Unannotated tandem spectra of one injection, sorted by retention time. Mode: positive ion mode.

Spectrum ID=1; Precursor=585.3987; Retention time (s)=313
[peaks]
(585.3971,100%)
(583.3933,7%)
(558.0095,6%)
(293.1925,3%)
(567.3154,3%)
(89.0520,2%)
(409.3442,2%)
(568.3839,2%)
(311.1942,2%)
(137.0584,2%)
(199.1704,2%)
(253.0861,2%)
(314.3013,2%)
(353.2712,2%)
(541.2911,2%)
(557.3208,2%)
(567.3802,2%)
(158.1234,2%)
(523.3529,2%)
(517.3109,2%)
(582.3074,2%)
(156.1457,2%)

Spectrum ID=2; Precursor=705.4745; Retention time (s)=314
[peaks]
(705.4731,100%)
(365.1385,6%)
(703.4265,3%)
(702.4833,3%)
(366.1393,3%)
(337.1023,2%)
(703.4830,2%)
(87.0372,2%)
(227.1261,2%)
(612.1348,1%)
(90.0617,1%)
(322.2711,1%)
(301.8422,1%)
(428.2740,1%)
(520.9986,1%)
(701.4704,1%)
(320.2399,1%)
(702.4193,1%)
(124.0777,1%)
(159.1376,1%)
(197.0163,1%)
(333.2036,1%)

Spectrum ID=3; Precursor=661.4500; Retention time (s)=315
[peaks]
(661.4487,100%)
(659.4660,2%)
(659.4266,2%)
(658.4190,2%)
(365.1385,2%)
(193.1198,1%)
(659.6066,1%)
(549.3033,1%)
(201.1270,1%)
(657.9357,1%)
(631.3918,1%)
(658.9193,1%)
(123.0789,1%)
(135.1122,1%)
(165.0205,1%)
(307.1516,1%)
(327.1125,1%)
(479.3354,1%)
(658.3682,1%)
(167.1419,1%)
(265.1378,1%)
(290.2677,1%)

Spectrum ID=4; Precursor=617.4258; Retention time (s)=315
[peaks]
(617.4234,100%)
(540.0054,11%)
(475.9977,3%)
(558.0209,3%)
(289.9394,3%)
(615.4238,3%)
(477.9834,3%)
(457.9844,3%)
(393.9710,2%)
(333.9521,2%)
(287.9508,2%)
(212.9084,2%)
(247.9286,2%)
(309.9539,2%)
(245.9410,2%)
(269.9352,2%)
(331.9528,2%)
(241.9446,2%)
(615.3466,2%)
(274.9283,2%)
(614.4275,2%)
(494.0133,1%)

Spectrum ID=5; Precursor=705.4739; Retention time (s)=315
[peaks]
(705.4716,100%)
(365.1371,10%)
(702.4802,5%)
(703.4684,5%)
(284.3336,3%)
(159.1323,3%)
(702.4232,3%)
(698.4557,2%)
(296.2036,2%)
(166.0851,2%)
(366.1432,2%)
(258.1538,2%)
(694.4108,2%)
(188.1075,1%)
(429.2856,1%)
(634.1896,1%)
(692.8738,1%)
(671.5711,1%)
(302.1754,1%)
(445.3364,1%)
(175.1309,1%)
(366.2131,1%)

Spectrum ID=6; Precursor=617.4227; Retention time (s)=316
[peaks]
(617.4225,100%)
(540.0086,10%)
(393.9708,4%)
(558.0130,4%)
(477.9891,4%)
(475.9923,3%)
(331.9524,3%)
(614.3979,3%)
(455.9833,2%)
(289.9413,2%)
(287.9484,2%)
(615.4119,2%)
(413.9721,2%)
(351.9628,2%)
(613.8799,2%)
(329.9580,2%)
(117.0900,1%)
(246.9205,1%)
(371.9714,1%)
(614.8785,1%)
(395.9660,1%)
(168.0039,1%)

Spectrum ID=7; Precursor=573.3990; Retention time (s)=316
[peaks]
(573.3976,100%)
(571.3885,3%)
(570.3934,2%)
(570.3370,1%)
(403.2571,1%)
(259.1339,1%)
(526.4361,1%)
(337.1365,1%)
(394.3561,1%)
(291.1244,1%)
(412.3661,1%)
(337.1053,1%)
(417.1602,1%)
(311.0859,1%)
(537.3947,1%)
(87.0482,1%)
(93.0255,1%)
(109.0957,1%)
(317.2127,1%)
(555.5084,1%)
(81.0205,1%)
(319.1548,1%)

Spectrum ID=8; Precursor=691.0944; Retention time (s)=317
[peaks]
(691.0936,100%)
(687.4631,88%)
(688.4741,52%)
(689.4515,20%)
(689.3608,15%)
(337.1025,12%)
(89.0551,10%)
(688.4108,9%)
(689.1074,7%)
(232.1348,6%)
(188.1006,6%)
(377.2179,6%)
(676.4320,6%)
(265.1407,5%)
(546.3373,5%)
(166.0898,5%)
(221.1281,5%)
(339.8902,5%)
(449.2994,5%)
(450.2818,5%)
(159.1344,5%)
(603.8910,5%)

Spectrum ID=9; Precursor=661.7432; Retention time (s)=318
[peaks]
(661.7421,100%)
(659.4347,14%)
(659.7499,8%)
(660.0908,8%)
(658.4553,6%)
(178.1145,4%)
(124.0805,4%)
(232.1292,4%)
(133.0823,4%)
(654.7510,3%)
(221.1325,3%)
(177.1121,3%)
(166.0889,3%)
(309.2850,2%)
(648.8984,2%)
(144.0784,2%)
(322.7377,2%)
(199.1224,2%)
(361.7013,2%)
(529.3795,2%)
(649.3803,2%)
(154.1247,2%)

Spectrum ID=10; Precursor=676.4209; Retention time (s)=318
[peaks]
(676.4178,100%)
(365.1333,34%)
(514.4142,23%)
(673.4240,17%)
(337.1068,17%)
(133.0816,12%)
(512.4460,11%)
(674.4312,9%)
(338.1054,8%)
(221.1291,8%)
(580.3340,8%)
(296.1587,7%)
(322.2447,7%)
(601.2734,7%)
(646.7576,7%)
(366.1512,6%)
(658.0549,6%)
(499.3645,6%)
(317.2564,6%)
(377.2092,6%)
(276.1951,5%)
(620.4285,5%)

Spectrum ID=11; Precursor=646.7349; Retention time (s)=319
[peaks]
(646.7337,100%)
(643.4370,80%)
(644.4429,36%)
(133.0823,9%)
(337.1077,8%)
(188.1000,7%)
(645.0696,5%)
(281.1335,5%)
(643.5069,5%)
(144.0759,4%)
(233.1725,4%)
(632.4610,3%)
(640.0714,3%)
(265.1623,3%)
(89.0534,3%)
(644.5966,3%)
(623.0377,3%)
(292.3638,2%)
(236.9431,2%)
(632.3824,2%)

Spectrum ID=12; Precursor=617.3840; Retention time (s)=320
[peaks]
(617.3831,100%)
(540.0032,11%)
(615.4227,10%)
(477.9927,5%)
(144.0750,5%)
(615.7200,4%)
(89.0572,4%)
(166.0889,4%)
(269.9413,3%)
(558.0175,3%)
(393.9691,3%)
(351.9543,3%)
(614.4363,3%)
(177.1121,2%)
(331.9568,2%)
(221.1324,2%)
(267.9433,2%)
(455.9847,2%)
(133.0828,2%)
(329.9543,2%)
(388.2869,2%)
(395.9709,2%)

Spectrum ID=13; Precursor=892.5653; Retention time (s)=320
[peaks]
(892.5657,100%)
(890.0880,9%)
(890.5909,8%)
(177.1093,2%)
(133.0806,2%)
(889.5124,2%)
(377.2233,1%)
(144.0800,1%)
(881.5745,1%)
(89.0558,1%)
(888.5361,1%)
(369.3807,1%)
(166.0906,1%)
(848.5186,1%)
(889.2783,1%)
(482.3022,1%)
(534.2744,1%)
(418.3024,1%)
(889.6733,1%)
(333.1848,1%)
(591.3062,1%)
(745.4219,1%)

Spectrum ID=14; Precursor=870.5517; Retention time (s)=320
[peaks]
(870.5508,100%)
(868.5750,10%)
(868.0725,7%)
(166.0855,2%)
(177.1062,2%)
(133.0815,2%)
(89.0575,1%)
(869.0246,1%)
(188.0996,1%)
(866.5331,1%)
(117.0890,1%)
(366.2689,1%)
(817.1293,1%)
(221.1383,1%)
(232.1339,1%)
(155.0962,1%)
(523.3364,1%)
(859.5699,1%)
(867.5828,1%)
(333.1934,1%)

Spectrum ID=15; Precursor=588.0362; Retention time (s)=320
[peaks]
(588.0327,100%)
(144.0758,5%)
(586.3833,4%)
(188.1018,4%)
(89.0530,3%)
(177.1090,3%)
(586.0491,2%)
(133.0841,2%)
(580.6975,2%)
(585.4351,2%)
(221.1374,2%)
(558.0202,2%)
(102.0650,2%)
(210.1188,2%)
(134.0863,1%)
(585.3817,1%)
(232.1304,1%)
(586.4604,1%)
(166.0889,1%)
(300.2272,1%)
(411.3617,1%)
(377.2274,1%)

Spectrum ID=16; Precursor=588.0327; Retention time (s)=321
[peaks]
(588.0306,100%)
(585.4387,8%)
(177.1098,5%)
(586.3827,4%)
(188.1016,4%)
(586.0467,4%)
(166.0853,3%)
(133.0793,3%)
(586.4500,3%)
(585.3809,3%)
(221.1242,3%)
(317.1546,3%)
(254.1396,2%)
(322.2403,2%)
(581.0392,2%)
(144.0699,2%)
(232.1227,2%)
(573.3517,2%)
(411.3668,2%)
(557.9974,2%)
(333.1965,2%)
(580.7128,2%)

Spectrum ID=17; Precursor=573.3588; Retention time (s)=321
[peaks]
(573.3572,100%)
(571.3731,4%)
(133.0820,3%)
(571.6899,3%)
(166.0886,3%)
(89.0565,3%)
(177.1126,3%)
(210.1179,2%)
(570.4059,2%)
(566.3677,2%)
(221.1158,2%)
(221.1409,2%)
(309.2790,2%)
(377.2162,2%)
(144.0779,1%)
(188.0986,1%)
(265.1461,1%)
(323.8501,1%)
(254.1447,1%)
(571.4463,1%)
(309.1805,1%)
(549.6803,1%)

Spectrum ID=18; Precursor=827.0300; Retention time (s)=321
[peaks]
(827.0264,100%)
(824.5479,13%)
(824.0455,8%)
(825.0495,6%)
(133.0810,1%)
(89.0566,1%)
(177.1113,1%)
(816.0269,1%)
(815.5391,1%)
(144.0744,1%)
(188.1032,1%)
(117.0871,1%)
(824.4792,1%)
(166.0918,1%)
(421.2287,1%)
(825.4445,1%)

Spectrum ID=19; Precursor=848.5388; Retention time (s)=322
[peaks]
(848.5388,100%)
(846.5618,9%)
(846.0659,6%)
(133.0823,2%)
(221.1386,2%)
(166.0949,1%)
(283.2640,1%)
(844.5183,1%)
(177.1170,1%)
(826.5166,1%)
(816.0394,1%)
(366.2646,1%)
(815.5321,1%)
(838.0389,1%)
(804.5151,1%)
(845.5330,1%)
(805.5195,1%)
(846.4877,1%)
(331.1960,1%)
(422.2509,1%)
(816.5338,1%)
(840.0145,1%)

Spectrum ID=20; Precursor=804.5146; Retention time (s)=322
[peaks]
(804.5126,100%)
(802.0346,10%)
(802.5331,9%)
(133.0836,1%)
(177.1090,1%)
(221.1345,1%)
(89.0552,1%)
(265.1625,1%)
(793.5296,1%)
(377.2108,1%)
(188.1034,1%)
(794.0208,1%)
(232.1277,1%)

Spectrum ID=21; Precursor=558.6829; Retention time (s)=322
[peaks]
(558.6822,100%)
(555.3853,5%)
(188.1045,4%)
(556.3880,3%)
(557.0303,3%)
(89.0547,2%)
(133.0822,2%)
(166.0877,2%)
(551.6945,2%)
(210.1152,1%)
(155.1006,1%)
(280.1540,1%)
(548.8075,1%)
(333.1843,1%)
(221.1277,1%)
(421.2411,1%)
(294.9927,1%)
(300.2341,1%)
(232.1289,1%)
(177.1176,1%)

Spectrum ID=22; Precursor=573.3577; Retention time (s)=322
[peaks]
(573.3585,100%)
(571.3802,13%)
(89.0537,6%)
(166.0898,6%)
(570.4132,5%)
(210.1100,5%)
(559.0306,4%)
(294.8282,4%)
(339.8891,4%)
(133.0862,3%)
(337.1122,3%)
(117.0846,3%)
(221.1380,3%)
(155.0960,3%)
(566.0262,3%)
(243.1530,3%)
(272.1819,3%)
(570.4603,3%)
(144.0721,2%)
(115.0712,2%)
(323.8471,2%)
(383.7230,2%)

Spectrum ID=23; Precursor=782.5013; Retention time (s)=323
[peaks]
(782.5001,100%)
(780.0200,9%)
(780.5231,8%)
(133.0823,2%)
(177.1103,2%)
(89.0564,1%)
(221.1385,1%)
(188.1016,1%)
(772.0104,1%)
(166.0898,1%)
(210.1153,1%)
(283.2663,1%)

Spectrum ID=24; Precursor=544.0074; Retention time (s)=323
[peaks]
(544.0059,100%)
(188.1030,4%)
(166.0879,3%)
(133.0822,3%)
(542.3637,2%)
(542.3328,2%)
(177.1141,2%)
(89.0552,2%)
(221.1396,2%)
(232.1227,2%)
(254.1458,2%)
(265.1429,1%)
(144.0732,1%)
(83.0811,1%)
(541.3793,1%)
(175.0924,1%)
(541.4554,1%)
(283.1769,1%)

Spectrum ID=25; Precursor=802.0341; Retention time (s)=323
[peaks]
(802.0336,100%)
(760.4860,28%)
(166.0885,22%)
(133.0832,22%)
(210.1152,17%)
(771.4980,17%)
(772.0042,15%)
(177.1119,14%)
(799.5512,13%)
(760.9875,13%)
(772.5117,12%)
(89.0551,11%)
(161.1149,11%)
(800.0612,11%)
(221.1364,9%)
(377.2213,9%)
(333.1886,9%)
(761.9918,9%)
(276.1558,8%)
(313.3122,7%)
(794.5416,7%)
(778.5156,7%)

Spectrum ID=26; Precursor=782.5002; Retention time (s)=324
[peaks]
(782.5002,100%)
(780.0232,8%)
(780.5294,7%)
(133.0840,1%)
(177.1116,1%)
(210.1141,1%)
(188.1021,1%)
(89.0555,1%)
(221.1394,1%)
(772.0087,1%)
(144.0763,1%)
(779.5463,1%)
(377.2100,1%)
(265.1632,1%)
(738.4769,1%)
(749.9917,1%)
(771.5010,1%)
(772.5106,1%)

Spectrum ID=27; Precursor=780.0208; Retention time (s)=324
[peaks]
(780.0236,100%)
(133.0830,33%)
(166.0876,18%)
(771.5174,16%)
(777.5428,15%)
(738.4713,13%)
(144.0749,13%)
(177.1106,13%)
(188.1013,13%)
(89.0542,12%)
(749.9955,11%)
(738.9794,10%)
(778.0485,10%)
(776.4482,9%)
(322.2388,8%)
(300.2275,7%)
(772.0130,7%)
(210.1132,7%)
(749.4930,7%)
(777.4534,7%)
(377.2174,6%)
(776.5266,6%)

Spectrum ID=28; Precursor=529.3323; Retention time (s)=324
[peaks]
(529.3307,100%)
(251.0529,18%)
(325.1277,13%)
(381.1929,9%)
(223.0607,7%)
(269.0636,6%)
(177.0506,6%)
(307.1093,4%)
(233.1084,4%)
(133.0836,4%)
(252.0590,4%)
(210.1176,3%)
(241.0727,3%)
(221.1229,3%)
(527.3330,3%)
(527.3799,3%)
(309.1844,2%)
(89.0538,2%)
(527.6544,2%)
(205.0505,2%)
(166.0822,2%)
(281.1385,2%)

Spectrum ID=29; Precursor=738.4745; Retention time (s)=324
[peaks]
(738.4736,100%)
(735.9968,10%)
(736.4977,9%)
(133.0831,2%)
(177.1116,1%)
(727.4802,1%)
(221.1369,1%)
(199.1254,1%)
(89.0543,1%)
(727.9835,1%)
(728.4862,1%)

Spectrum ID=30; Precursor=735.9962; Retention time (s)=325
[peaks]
(735.9977,100%)
(177.1100,24%)
(133.0848,19%)
(727.9858,14%)
(89.0549,11%)
(188.1031,9%)
(727.4933,9%)
(221.1392,8%)
(166.0901,8%)
(733.5078,7%)
(232.1289,7%)
(377.2130,5%)
(85.0966,5%)
(210.1181,4%)
(199.1197,4%)
(265.1638,4%)
(333.1928,4%)
(313.3105,4%)
(705.4542,4%)
(144.0766,4%)
(298.1674,4%)
(378.2154,4%)

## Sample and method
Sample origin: Homo sapiens
Acquired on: maXis
Clinical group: healthy
Material: skin
Data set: DrugMetabolism
